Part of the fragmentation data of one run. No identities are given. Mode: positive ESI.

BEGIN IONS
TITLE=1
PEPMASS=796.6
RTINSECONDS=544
77.2 7
87.7 9
125.0 9
159.0 11
184.1 100
441.3 8
619.6 10
620.6 8
641.6 9
642.5 7
645.6 12
793.5 7
796.6 13
796.7 10
END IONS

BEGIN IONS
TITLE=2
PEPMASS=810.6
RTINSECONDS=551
84.0 5
147.0 10
159.0 7
184.1 100
195.0 10
199.0 6
213.0 7
304.8 6
309.9 5
608.9 6
631.6 7
653.5 6
808.6 10
810.6 16
END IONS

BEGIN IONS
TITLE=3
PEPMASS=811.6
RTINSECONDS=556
131.4 3
136.2 3
184.1 100
185.1 10
186.1 4
195.0 6
205.2 4
265.3 6
605.5 4
632.6 6
751.5 3
808.6 6
809.6 6
811.5 9
END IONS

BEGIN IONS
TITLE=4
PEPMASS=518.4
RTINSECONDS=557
140.1 55
226.9 68
255.3 82
385.2 61
440.8 62
447.3 55
494.7 79
498.5 79
513.2 59
515.4 100
516.4 63
516.9 65
518.3 73
518.3 79
END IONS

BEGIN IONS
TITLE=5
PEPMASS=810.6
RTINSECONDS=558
67.1 7
121.0 6
125.0 5
137.1 6
184.0 6
184.1 100
195.0 11
227.0 9
653.6 6
654.5 6
751.5 7
808.6 10
810.5 8
810.6 11
END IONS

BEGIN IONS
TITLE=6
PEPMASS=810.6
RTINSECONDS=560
67.2 5
72.4 5
147.0 16
160.5 5
184.1 100
185.1 7
227.0 8
341.2 6
424.9 6
518.4 5
631.6 5
807.5 6
808.6 11
810.6 14
END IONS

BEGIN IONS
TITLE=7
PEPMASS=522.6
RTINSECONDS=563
159.0 6
175.0 7
221.1 7
228.9 7
335.3 7
341.0 6
360.9 7
427.6 7
475.8 6
480.5 7
518.9 6
520.6 7
522.3 7
522.6 100
END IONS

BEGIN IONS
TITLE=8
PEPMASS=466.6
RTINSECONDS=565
137.1 9
214.2 7
226.9 7
284.0 6
314.9 6
344.2 7
401.2 7
412.8 7
462.3 7
463.3 6
464.1 8
466.3 14
466.4 6
466.5 100
END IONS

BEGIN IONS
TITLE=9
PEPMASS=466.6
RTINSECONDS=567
166.1 8
177.0 7
199.0 9
227.1 9
242.3 12
295.2 7
295.8 8
362.3 7
429.8 8
430.3 7
464.5 9
466.4 8
466.5 100
466.8 7
END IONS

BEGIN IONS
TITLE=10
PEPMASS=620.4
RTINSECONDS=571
153.1 8
184.1 9
227.0 9
232.1 9
288.9 11
353.3 8
429.2 7
472.9 7
522.6 7
617.4 11
617.9 7
618.4 13
620.2 9
620.4 100
END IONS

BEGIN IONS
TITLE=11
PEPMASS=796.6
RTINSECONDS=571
45.4 7
121.0 7
184.1 100
195.0 7
199.0 8
227.0 14
252.9 9
293.3 7
295.2 7
592.8 7
620.6 10
620.6 7
631.6 7
796.6 41
END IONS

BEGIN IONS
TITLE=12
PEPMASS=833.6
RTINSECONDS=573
114.8 24
147.0 100
159.0 20
227.0 54
288.9 38
289.0 22
463.2 25
481.3 19
631.6 55
632.6 26
653.6 53
654.5 26
702.9 20
833.5 26
END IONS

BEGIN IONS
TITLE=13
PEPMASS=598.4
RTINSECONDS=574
133.1 12
227.0 26
242.9 15
271.0 11
443.3 11
461.3 11
466.8 10
474.9 12
492.5 10
533.3 12
587.4 10
595.9 15
596.3 11
598.4 100
END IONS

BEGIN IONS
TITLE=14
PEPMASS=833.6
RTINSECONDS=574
137.1 28
147.0 97
199.0 33
217.0 27
227.0 46
317.2 32
518.4 42
631.6 67
632.6 33
653.5 100
654.6 56
702.9 37
822.7 27
833.5 39
END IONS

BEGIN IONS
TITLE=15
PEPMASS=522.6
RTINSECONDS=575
141.0 5
184.9 4
223.8 5
225.2 5
227.0 4
235.1 4
294.2 4
320.9 7
362.9 4
388.9 4
457.8 4
489.3 5
498.5 4
522.6 100
END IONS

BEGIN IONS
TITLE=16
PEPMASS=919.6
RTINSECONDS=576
121.2 22
159.0 16
227.0 100
242.9 30
463.0 17
586.7 17
629.2 19
660.8 17
678.0 25
679.0 24
790.0 47
850.8 16
917.7 18
919.6 27
END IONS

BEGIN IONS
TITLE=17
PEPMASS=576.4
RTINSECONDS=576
159.0 9
183.4 9
188.1 7
216.9 7
228.0 7
292.2 7
306.9 8
442.3 7
540.4 8
565.9 12
573.4 14
574.4 15
576.4 100
576.7 8
END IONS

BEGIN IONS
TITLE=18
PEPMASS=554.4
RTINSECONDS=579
133.0 10
214.2 9
282.0 8
335.2 9
345.3 10
346.9 10
436.3 9
508.6 9
524.9 10
540.0 9
552.2 9
552.4 9
552.9 10
554.4 100
END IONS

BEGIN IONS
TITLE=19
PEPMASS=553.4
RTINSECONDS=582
174.2 10
185.1 10
205.2 13
207.1 9
227.0 10
254.3 9
515.4 11
528.0 12
537.0 11
537.1 10
543.4 9
549.0 10
550.6 12
553.4 100
END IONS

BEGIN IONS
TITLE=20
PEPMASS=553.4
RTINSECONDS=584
185.1 6
214.2 6
301.2 5
353.2 5
359.3 6
483.2 5
518.3 7
528.0 5
529.6 6
550.7 5
551.0 5
551.4 20
553.3 7
553.4 100
END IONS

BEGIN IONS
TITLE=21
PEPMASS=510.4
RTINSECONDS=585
159.0 11
166.6 10
254.1 10
308.9 9
364.8 9
373.7 8
397.2 9
491.6 9
499.4 10
507.9 11
508.4 15
508.6 96
510.3 100
510.6 8
END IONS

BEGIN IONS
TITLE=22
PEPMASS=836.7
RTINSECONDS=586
147.0 30
227.0 15
362.9 7
430.9 7
481.3 10
566.9 8
631.6 11
632.6 10
653.5 11
655.6 7
702.9 9
777.5 11
833.5 7
836.6 100
END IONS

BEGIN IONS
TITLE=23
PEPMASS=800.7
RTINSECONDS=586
100.4 7
146.1 6
159.0 8
184.1 100
185.1 14
227.0 8
243.9 8
320.9 10
430.9 10
645.6 7
796.6 9
797.6 8
798.6 12
800.6 33
END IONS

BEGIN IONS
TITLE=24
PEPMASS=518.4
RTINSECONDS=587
184.9 64
198.1 54
252.9 50
263.1 51
282.0 61
294.9 55
323.0 49
381.3 55
417.8 57
453.2 51
477.4 55
516.3 53
516.5 58
518.3 100
END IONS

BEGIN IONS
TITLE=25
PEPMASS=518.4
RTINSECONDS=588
55.8 42
159.0 51
243.9 39
252.9 47
271.3 41
304.2 39
324.9 44
359.2 44
453.2 47
474.2 48
488.3 100
489.0 38
515.3 70
518.3 72
END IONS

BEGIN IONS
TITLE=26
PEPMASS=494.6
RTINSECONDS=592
67.7 2
227.0 3
242.3 3
270.3 4
271.3 2
288.9 2
290.9 2
362.9 2
408.3 2
492.6 2
492.8 2
494.4 2
494.5 2
494.6 100
END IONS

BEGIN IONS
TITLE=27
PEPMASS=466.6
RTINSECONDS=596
73.3 7
218.9 8
227.0 18
228.9 8
235.9 9
310.9 10
322.4 8
330.2 7
354.3 6
359.6 6
424.7 7
466.3 36
466.5 100
466.8 7
END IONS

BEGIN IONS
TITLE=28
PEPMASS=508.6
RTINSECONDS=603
159.0 9
189.0 9
209.1 10
272.0 9
306.9 11
307.0 11
308.9 9
337.3 10
413.3 9
439.1 16
453.8 12
463.3 9
508.3 9
508.6 100
END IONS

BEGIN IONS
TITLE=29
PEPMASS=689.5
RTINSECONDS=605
174.9 7
184.9 12
227.0 13
385.2 7
420.9 9
523.6 16
552.2 10
561.9 7
620.5 9
687.0 13
687.4 10
689.4 9
689.5 100
689.8 9
END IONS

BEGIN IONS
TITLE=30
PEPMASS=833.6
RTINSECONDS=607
142.8 12
147.0 100
221.1 12
227.0 44
362.9 12
481.3 23
494.6 15
518.4 18
631.6 68
632.6 16
653.5 31
654.5 20
777.5 16
833.5 27
END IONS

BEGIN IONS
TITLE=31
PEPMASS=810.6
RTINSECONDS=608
94.8 2
125.0 3
146.1 3
147.0 4
161.5 3
178.0 2
184.1 100
185.1 6
195.0 4
582.4 2
631.6 3
654.5 3
808.6 6
810.6 3
END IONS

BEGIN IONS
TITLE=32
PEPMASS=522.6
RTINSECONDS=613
159.0 1
176.0 1
184.9 3
270.3 4
283.2 1
388.9 1
433.7 1
438.4 1
453.4 1
520.6 2
520.6 1
522.5 2
522.6 100
522.7 1
END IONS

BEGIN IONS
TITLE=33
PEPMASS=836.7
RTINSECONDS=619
147.0 30
159.0 8
227.0 21
430.9 9
566.9 12
568.9 7
631.6 19
632.6 13
634.9 11
653.5 24
655.6 7
702.9 8
777.5 16
836.6 100
END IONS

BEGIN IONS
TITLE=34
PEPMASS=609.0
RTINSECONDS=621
159.0 47
201.0 43
227.0 100
301.2 53
330.3 62
336.9 46
371.2 47
372.2 44
540.9 68
576.1 59
606.3 61
607.4 55
608.7 46
608.9 62
END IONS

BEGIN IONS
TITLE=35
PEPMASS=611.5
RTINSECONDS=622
104.1 6
227.0 5
243.7 5
282.3 5
312.0 5
320.9 8
339.0 5
378.9 5
408.1 5
608.8 6
609.0 5
609.4 5
611.3 5
611.4 100
END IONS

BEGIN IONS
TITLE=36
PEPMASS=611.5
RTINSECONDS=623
115.1 6
133.0 7
147.0 6
159.0 7
227.0 9
255.2 7
262.9 6
272.2 6
430.9 9
576.8 6
609.4 6
609.9 11
611.4 100
611.8 6
END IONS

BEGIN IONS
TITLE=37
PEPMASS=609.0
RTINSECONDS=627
159.0 52
184.9 52
211.1 47
216.9 56
226.9 100
241.2 43
284.3 48
336.9 40
385.2 47
543.8 42
561.2 44
606.4 73
606.9 65
608.9 45
END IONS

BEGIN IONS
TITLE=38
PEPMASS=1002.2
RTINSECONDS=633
227.0 13
362.9 10
420.6 9
430.9 12
494.6 21
498.9 11
522.6 100
523.6 23
524.6 12
653.5 16
702.9 14
837.6 10
849.8 11
864.8 14
END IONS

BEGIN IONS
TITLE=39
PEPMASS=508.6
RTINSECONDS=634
227.0 16
270.3 10
334.8 8
371.2 7
389.1 8
414.8 7
431.9 8
441.3 10
443.3 7
501.1 18
506.6 12
506.8 7
508.3 8
508.6 100
END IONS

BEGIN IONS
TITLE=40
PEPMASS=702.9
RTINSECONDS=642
146.1 10
159.0 38
191.1 10
227.0 100
315.1 11
362.9 32
430.9 55
431.9 15
498.9 29
524.8 10
566.9 19
699.5 13
700.5 16
701.4 17
END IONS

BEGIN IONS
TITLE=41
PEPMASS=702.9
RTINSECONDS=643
91.0 11
159.0 46
227.0 53
228.0 19
230.1 11
362.9 20
430.9 100
432.9 12
498.9 22
566.9 32
671.5 13
699.0 14
699.5 12
701.4 27
END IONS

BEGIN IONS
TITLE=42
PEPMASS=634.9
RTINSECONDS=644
159.0 48
184.9 12
185.6 13
224.0 12
226.9 100
271.9 12
301.2 11
301.7 10
351.0 11
362.9 12
362.9 68
430.9 58
431.9 11
567.0 11
END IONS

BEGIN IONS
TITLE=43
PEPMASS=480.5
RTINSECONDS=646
172.1 8
174.9 9
176.1 9
226.9 9
228.2 12
256.3 20
340.4 8
365.5 8
373.7 9
441.3 15
452.5 9
465.4 8
480.5 100
480.5 82
END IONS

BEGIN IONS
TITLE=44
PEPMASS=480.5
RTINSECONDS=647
106.7 6
200.9 7
227.0 6
228.3 7
229.3 5
284.3 7
345.2 8
413.8 7
441.3 7
442.3 6
478.5 6
480.5 100
480.5 64
480.7 5
END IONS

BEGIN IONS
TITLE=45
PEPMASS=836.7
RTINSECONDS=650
147.0 25
159.0 8
227.0 34
362.9 5
430.9 13
481.3 8
566.9 8
631.6 18
632.6 13
633.6 5
653.5 14
702.9 8
777.6 9
836.6 100
END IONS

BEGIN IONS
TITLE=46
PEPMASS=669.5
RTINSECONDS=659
159.0 6
162.9 3
226.9 3
227.0 14
244.9 3
352.9 3
362.9 7
430.9 10
640.4 3
667.4 4
667.5 4
669.2 4
669.5 100
669.6 5
END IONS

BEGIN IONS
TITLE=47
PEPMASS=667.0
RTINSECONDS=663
129.6 31
130.2 30
159.0 50
184.9 46
226.9 82
228.0 26
230.9 32
261.1 27
362.9 69
430.9 100
598.9 34
603.1 34
664.4 32
664.4 27
END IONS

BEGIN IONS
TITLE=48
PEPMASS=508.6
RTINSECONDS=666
99.1 7
120.3 6
133.1 6
210.6 7
212.7 6
254.3 6
284.3 6
306.9 9
374.9 5
440.2 9
475.3 6
506.6 9
508.3 9
508.6 100
END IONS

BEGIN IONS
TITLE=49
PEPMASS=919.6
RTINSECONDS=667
159.0 100
227.0 55
294.9 34
306.9 33
551.3 45
591.3 52
648.1 39
658.0 45
677.3 42
790.0 38
832.6 40
837.6 37
917.6 73
919.6 60
END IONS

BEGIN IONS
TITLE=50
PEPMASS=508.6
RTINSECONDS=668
88.2 4
159.0 8
172.1 5
226.9 5
242.3 4
254.3 5
353.1 4
371.2 8
439.2 9
469.3 5
505.3 5
506.6 7
508.3 6
508.6 100
END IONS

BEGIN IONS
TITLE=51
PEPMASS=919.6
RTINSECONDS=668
159.0 38
227.0 32
362.9 56
430.9 33
503.3 46
504.3 26
531.2 33
537.2 34
591.3 52
645.3 24
678.0 29
832.6 39
917.6 45
919.6 100
END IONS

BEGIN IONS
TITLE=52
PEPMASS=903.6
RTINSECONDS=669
106.8 13
147.0 32
159.0 17
227.0 100
362.9 30
425.1 15
430.9 15
634.9 18
634.9 20
653.5 33
702.9 20
885.5 37
886.6 14
903.6 49
END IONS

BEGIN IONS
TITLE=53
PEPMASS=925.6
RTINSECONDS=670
227.0 27
362.9 11
430.9 13
494.6 12
498.9 17
533.3 11
566.0 11
566.9 16
678.0 16
725.6 12
922.0 100
923.0 34
924.0 12
925.5 34
END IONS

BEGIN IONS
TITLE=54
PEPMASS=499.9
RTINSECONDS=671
83.4 7
91.3 8
159.0 27
184.9 11
217.7 9
227.0 100
228.0 7
278.1 7
294.9 10
362.9 9
415.3 7
466.8 9
496.6 29
497.6 9
END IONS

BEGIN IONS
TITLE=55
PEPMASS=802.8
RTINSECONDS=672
159.0 14
184.1 37
185.1 10
227.0 100
266.0 11
294.9 10
362.9 19
430.9 14
498.9 22
522.6 12
634.9 13
765.5 10
800.5 12
800.6 12
END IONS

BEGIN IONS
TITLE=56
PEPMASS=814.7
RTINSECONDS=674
125.0 6
159.0 7
162.4 5
184.0 5
184.1 100
185.1 8
209.1 4
226.9 7
389.3 5
523.2 4
546.4 5
811.5 8
812.5 5
814.6 51
END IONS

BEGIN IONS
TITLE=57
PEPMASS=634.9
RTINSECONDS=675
91.0 8
159.0 46
226.9 8
227.0 100
294.9 11
350.3 9
362.9 42
367.8 8
369.3 9
430.9 52
431.9 17
498.9 18
511.6 10
633.4 19
END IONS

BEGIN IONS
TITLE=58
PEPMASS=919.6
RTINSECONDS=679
226.9 29
503.2 34
504.3 21
531.2 37
551.3 50
552.3 56
559.2 19
591.3 96
592.3 26
593.3 22
639.3 19
659.3 20
917.6 59
919.6 100
END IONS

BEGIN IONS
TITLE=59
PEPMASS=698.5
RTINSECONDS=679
60.7 8
159.0 11
227.0 33
259.9 7
294.9 11
311.3 11
362.9 13
430.9 27
447.3 8
562.5 6
566.9 16
696.0 6
696.6 9
698.5 100
END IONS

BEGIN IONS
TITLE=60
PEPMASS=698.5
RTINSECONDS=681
227.0 29
262.2 5
354.9 3
362.9 11
430.9 21
498.9 9
566.9 12
634.9 5
665.4 3
694.6 5
696.6 3
696.7 4
698.5 100
698.6 4
END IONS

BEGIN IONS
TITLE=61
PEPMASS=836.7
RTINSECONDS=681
147.0 34
159.0 19
199.0 11
227.0 100
430.9 16
498.9 15
566.9 31
631.6 15
632.6 14
653.5 33
654.5 14
702.9 40
777.5 11
836.6 77
END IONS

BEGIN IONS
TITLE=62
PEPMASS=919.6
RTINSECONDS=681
227.0 19
363.0 19
551.3 88
552.3 70
553.3 23
591.3 65
592.3 55
639.3 40
640.3 18
659.3 27
677.3 26
678.3 27
917.6 68
919.6 100
END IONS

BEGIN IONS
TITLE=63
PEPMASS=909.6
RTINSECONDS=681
159.0 18
201.0 18
227.0 100
294.9 39
362.9 27
430.9 24
498.9 34
566.9 18
634.9 15
702.9 25
770.8 25
905.6 17
906.6 16
909.5 38
END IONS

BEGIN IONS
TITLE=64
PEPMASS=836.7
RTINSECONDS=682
147.0 38
227.0 100
362.9 19
430.9 26
481.3 14
498.9 19
566.9 27
631.6 25
632.6 15
634.9 20
653.5 23
702.9 15
777.5 20
836.6 86
END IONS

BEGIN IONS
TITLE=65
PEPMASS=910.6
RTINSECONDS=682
159.0 24
227.0 100
294.9 12
335.3 12
362.9 12
430.9 26
522.6 19
551.3 12
552.3 13
581.2 14
587.3 12
634.9 15
702.9 22
910.6 21
END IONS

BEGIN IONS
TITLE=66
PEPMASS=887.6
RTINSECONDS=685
227.0 30
531.2 19
549.2 47
550.2 19
559.2 29
591.3 86
592.3 32
593.3 18
608.3 26
609.3 91
610.3 30
611.3 17
869.6 18
887.6 100
END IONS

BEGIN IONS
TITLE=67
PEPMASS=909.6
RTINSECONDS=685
147.0 17
227.0 100
362.9 35
430.9 28
521.3 15
555.2 23
581.2 19
613.3 21
631.3 38
632.3 20
634.9 20
905.6 43
909.5 64
909.6 21
END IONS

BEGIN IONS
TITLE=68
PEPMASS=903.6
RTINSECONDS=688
227.0 55
362.9 23
460.2 20
492.2 22
493.3 16
519.2 18
520.2 62
521.2 41
548.3 18
549.3 14
606.3 34
634.9 13
635.3 16
903.6 100
END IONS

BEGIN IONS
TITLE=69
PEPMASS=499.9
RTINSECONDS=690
121.0 9
145.7 11
159.0 29
169.2 9
184.9 16
227.0 100
228.0 13
294.9 13
320.9 11
362.9 41
430.9 10
455.3 8
496.6 40
497.6 29
END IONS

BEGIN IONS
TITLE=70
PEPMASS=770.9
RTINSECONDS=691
121.1 7
159.0 16
175.0 9
200.9 9
227.0 100
228.0 8
362.9 41
430.9 21
498.9 45
566.9 30
568.9 8
634.9 27
635.4 8
702.9 8
END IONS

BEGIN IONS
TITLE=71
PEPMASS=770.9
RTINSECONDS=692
159.0 23
205.1 7
217.0 7
227.0 100
228.0 8
362.9 24
430.9 32
469.9 8
498.9 25
566.9 16
634.9 10
635.9 7
767.5 8
770.8 8
END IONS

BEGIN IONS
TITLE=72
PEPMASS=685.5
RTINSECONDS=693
214.2 3
227.0 3
294.9 3
363.0 3
363.9 3
455.3 3
531.9 3
642.7 3
665.5 3
683.4 5
683.5 3
685.3 3
685.4 100
685.5 3
END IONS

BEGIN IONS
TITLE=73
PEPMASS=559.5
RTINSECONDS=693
84.6 7
159.0 6
217.1 8
226.9 15
284.9 6
376.9 7
433.9 6
527.8 7
555.8 6
556.3 6
559.3 7
559.4 18
559.5 100
559.6 10
END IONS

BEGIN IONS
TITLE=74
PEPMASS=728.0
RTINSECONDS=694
226.9 4
362.9 2
608.9 2
685.3 2
685.4 100
686.4 45
687.3 2
687.4 15
688.4 3
689.5 2
704.4 2
707.4 2
726.5 3
728.0 4
END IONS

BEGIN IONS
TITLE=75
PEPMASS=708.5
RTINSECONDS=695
159.0 25
227.0 21
362.9 19
383.1 16
439.2 22
495.3 100
496.3 22
551.3 57
614.9 16
663.4 91
664.5 22
665.5 15
704.4 19
708.5 93
END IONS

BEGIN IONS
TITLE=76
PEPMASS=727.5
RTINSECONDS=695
685.4 100
686.4 50
687.4 13
688.4 2
727.5 2
727.5 2
END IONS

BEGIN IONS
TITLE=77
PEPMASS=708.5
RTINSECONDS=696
383.1 15
384.1 10
439.2 28
495.3 100
496.3 36
497.3 10
498.9 10
551.3 58
552.3 30
607.4 21
663.5 76
664.5 34
665.5 12
708.5 67
END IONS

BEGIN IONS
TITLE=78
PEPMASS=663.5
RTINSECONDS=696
159.0 13
227.0 14
362.9 25
383.1 14
439.2 42
440.2 13
495.3 100
496.3 34
552.3 12
600.4 11
607.4 27
608.4 15
661.5 19
663.5 92
END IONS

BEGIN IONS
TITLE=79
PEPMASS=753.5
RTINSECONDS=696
227.0 27
447.0 10
685.4 100
686.4 29
687.4 20
693.3 12
709.4 18
710.4 18
711.4 10
712.4 11
750.5 11
751.6 13
753.4 14
753.7 15
END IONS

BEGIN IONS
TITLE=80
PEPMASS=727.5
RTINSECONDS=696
685.4 100
686.4 50
687.4 12
688.4 2
703.4 1
727.5 1
727.5 2
END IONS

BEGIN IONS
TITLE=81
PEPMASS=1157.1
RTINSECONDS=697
227.0 54
252.1 10
362.9 26
407.0 10
494.6 100
495.6 35
496.6 14
498.9 29
634.9 10
860.8 10
978.8 10
1153.3 10
1156.9 11
1157.0 20
END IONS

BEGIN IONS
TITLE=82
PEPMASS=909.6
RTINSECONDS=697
227.0 55
294.9 18
362.9 14
537.2 17
555.2 16
571.2 15
581.2 39
587.3 29
631.3 81
632.3 42
633.3 22
634.9 25
909.5 100
909.6 14
END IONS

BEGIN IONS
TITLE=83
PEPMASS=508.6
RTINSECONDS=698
124.1 5
135.0 5
159.0 8
226.9 5
227.0 6
256.3 9
257.3 10
284.3 8
304.9 10
371.2 7
427.5 5
506.6 7
508.5 100
508.6 59
END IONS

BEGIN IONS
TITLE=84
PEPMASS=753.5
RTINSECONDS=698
227.0 9
294.9 7
311.3 5
362.9 6
430.9 5
685.4 100
686.4 48
687.4 17
709.4 14
710.4 10
711.4 22
712.4 5
751.5 5
753.4 8
END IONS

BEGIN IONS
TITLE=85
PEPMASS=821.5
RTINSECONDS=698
145.4 8
159.1 9
161.1 15
162.1 15
163.1 8
164.1 8
227.0 13
228.0 8
685.4 85
686.4 100
687.4 13
700.0 8
818.6 11
819.5 12
END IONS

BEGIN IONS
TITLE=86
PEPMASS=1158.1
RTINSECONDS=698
211.4 12
227.0 27
362.9 23
404.4 10
430.9 18
494.6 100
495.6 55
496.6 14
498.9 28
507.1 11
507.2 11
685.2 11
685.4 13
686.4 11
END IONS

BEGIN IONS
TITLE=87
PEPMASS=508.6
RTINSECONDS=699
141.0 5
208.8 5
227.0 5
256.3 13
284.3 8
304.9 5
326.3 5
340.4 9
371.2 7
372.2 5
439.1 8
506.6 7
508.3 7
508.5 100
END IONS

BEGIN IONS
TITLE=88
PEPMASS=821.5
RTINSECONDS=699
147.0 10
159.0 11
161.1 17
162.1 12
227.0 20
430.9 10
486.3 9
488.8 9
685.4 100
685.5 10
686.4 40
687.4 15
786.6 10
821.6 9
END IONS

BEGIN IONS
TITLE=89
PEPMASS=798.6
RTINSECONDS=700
136.1 100
137.1 18
159.0 14
160.1 12
184.1 18
227.0 52
294.9 15
320.9 13
354.9 13
430.9 15
592.8 15
685.4 22
687.4 17
794.6 30
END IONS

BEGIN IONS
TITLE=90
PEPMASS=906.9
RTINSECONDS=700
227.0 61
362.9 15
430.9 13
537.2 10
555.2 14
581.2 30
582.2 17
587.3 12
588.3 15
613.2 10
631.3 100
632.3 25
634.9 14
770.8 18
END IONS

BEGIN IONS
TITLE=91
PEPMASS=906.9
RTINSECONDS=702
227.0 25
362.9 9
537.2 9
555.2 14
572.2 10
581.2 35
582.2 15
587.3 10
613.2 11
631.3 100
632.3 26
633.3 9
634.9 10
702.9 13
END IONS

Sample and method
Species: Cyanobacteria
Instrument: maXis
Preparation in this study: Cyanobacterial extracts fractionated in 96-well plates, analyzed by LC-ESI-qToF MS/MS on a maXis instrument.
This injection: method: LC-ESI-qToF MS/MS, maXis
Project: Cyanobacteria
